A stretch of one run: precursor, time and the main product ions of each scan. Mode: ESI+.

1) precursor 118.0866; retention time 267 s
Big peaks (>30%):
118.088
Mid-size peaks (5-30%):
118.208, 118.383
Small peaks (<5%):
118.154

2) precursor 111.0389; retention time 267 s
Big peaks (>30%):
87.005, 90.526, 96.012, 98.512, 99.015, 99.530, 108.500, 108.540, 108.639
Mid-size peaks (5-30%):
88.522, 99.396
Small peaks (<5%):
79.730

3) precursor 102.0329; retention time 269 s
Big peaks (>30%):
79.019, 81.015, 88.020, 90.919, 97.026

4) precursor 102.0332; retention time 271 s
Big peaks (>30%):
88.020, 91.026, 97.032

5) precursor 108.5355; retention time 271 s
Big peaks (>30%):
87.002, 96.010, 98.019

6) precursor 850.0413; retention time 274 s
Big peaks (>30%):
129.050, 314.973, 320.985, 350.914, 411.933, 523.979, 551.984, 569.822, 575.016, 599.692, 676.933, 783.934, 793.268, 807.991, 808.101, 808.988, 809.990
Mid-size peaks (5-30%):
530.722

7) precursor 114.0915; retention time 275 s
Big peaks (>30%):
114.090
Mid-size peaks (5-30%):
79.051

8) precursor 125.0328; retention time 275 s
Big peaks (>30%):
83.016, 120.042, 125.034

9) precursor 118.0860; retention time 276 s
Big peaks (>30%):
118.087
Mid-size peaks (5-30%):
101.008

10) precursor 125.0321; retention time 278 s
Big peaks (>30%):
84.047, 90.033, 115.031, 125.032
Mid-size peaks (5-30%):
109.060

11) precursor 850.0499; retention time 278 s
Big peaks (>30%):
117.051, 357.947, 523.866, 545.994, 594.073, 608.801, 641.061, 737.705, 808.009, 809.032
Mid-size peaks (5-30%):
175.996, 320.893, 362.948, 627.040, 635.942, 676.003, 702.746, 823.826

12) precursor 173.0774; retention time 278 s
Big peaks (>30%):
84.959, 114.093
Mid-size peaks (5-30%):
137.094

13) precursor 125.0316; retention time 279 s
Big peaks (>30%):
125.031
Mid-size peaks (5-30%):
90.019, 94.874, 99.023, 102.027, 107.076

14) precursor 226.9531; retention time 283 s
Big peaks (>30%):
90.973, 139.981, 157.989, 180.017, 207.955, 211.098, 217.016
Mid-size peaks (5-30%):
99.045, 176.952, 180.196

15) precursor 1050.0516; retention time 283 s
Big peaks (>30%):
114.103, 129.052, 132.121, 140.066, 242.932, 319.161, 384.856, 454.743, 479.780, 570.231, 699.583, 768.389, 892.567, 898.224, 905.609, 940.529, 944.020, 944.973

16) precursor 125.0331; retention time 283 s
Big peaks (>30%):
88.955, 105.953, 114.046

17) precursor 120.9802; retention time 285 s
Big peaks (>30%):
79.013, 84.958, 88.026, 97.030, 111.034
Mid-size peaks (5-30%):
91.050, 103.052
Small peaks (<5%):
112.122

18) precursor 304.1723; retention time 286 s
Big peaks (>30%):
111.121, 113.058, 140.068, 199.172, 250.923
Mid-size peaks (5-30%):
201.121, 219.074, 221.112, 287.222
Small peaks (<5%):
281.323

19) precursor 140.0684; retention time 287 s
Big peaks (>30%):
84.960, 102.977, 120.013, 120.982, 122.023, 140.066

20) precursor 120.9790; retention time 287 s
Big peaks (>30%):
84.963, 88.020, 97.031
Mid-size peaks (5-30%):
97.080

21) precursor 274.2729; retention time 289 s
Big peaks (>30%):
106.087, 116.992, 173.130, 250.942, 274.269
Mid-size peaks (5-30%):
232.939

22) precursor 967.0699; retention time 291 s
Big peaks (>30%):
174.940, 227.957, 231.092, 299.923, 321.929, 340.829, 368.975, 431.981, 446.933, 491.128, 494.822, 516.809, 570.828, 646.780, 753.079, 890.654, 900.047, 922.001

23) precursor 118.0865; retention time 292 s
Big peaks (>30%):
118.087
Mid-size peaks (5-30%):
111.540

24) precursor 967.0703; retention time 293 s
Big peaks (>30%):
158.998, 359.223, 392.983, 456.767, 678.014, 746.787, 802.703, 914.815, 922.007, 922.022, 922.982, 923.036
Mid-size peaks (5-30%):
404.930, 436.937, 515.816, 790.963, 922.105, 964.814

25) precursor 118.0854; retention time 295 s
Big peaks (>30%):
118.086
Mid-size peaks (5-30%):
100.073

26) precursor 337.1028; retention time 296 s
Big peaks (>30%):
83.020, 110.029, 135.004, 167.005, 280.097, 292.978, 320.280, 321.323

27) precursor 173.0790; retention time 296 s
Big peaks (>30%):
130.070, 140.030, 140.049, 143.027, 154.021

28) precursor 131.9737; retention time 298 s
Big peaks (>30%):
87.101, 111.016, 112.025, 120.029, 131.972
Mid-size peaks (5-30%):
102.035

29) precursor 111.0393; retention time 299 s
Big peaks (>30%):
74.973, 88.023, 99.008, 106.015, 108.016
Mid-size peaks (5-30%):
100.106

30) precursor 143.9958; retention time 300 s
Big peaks (>30%):
87.044, 97.026, 100.033

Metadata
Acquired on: maXis
Method: C18 positive ESI, maXis Q-TOF
Run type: blank
Title: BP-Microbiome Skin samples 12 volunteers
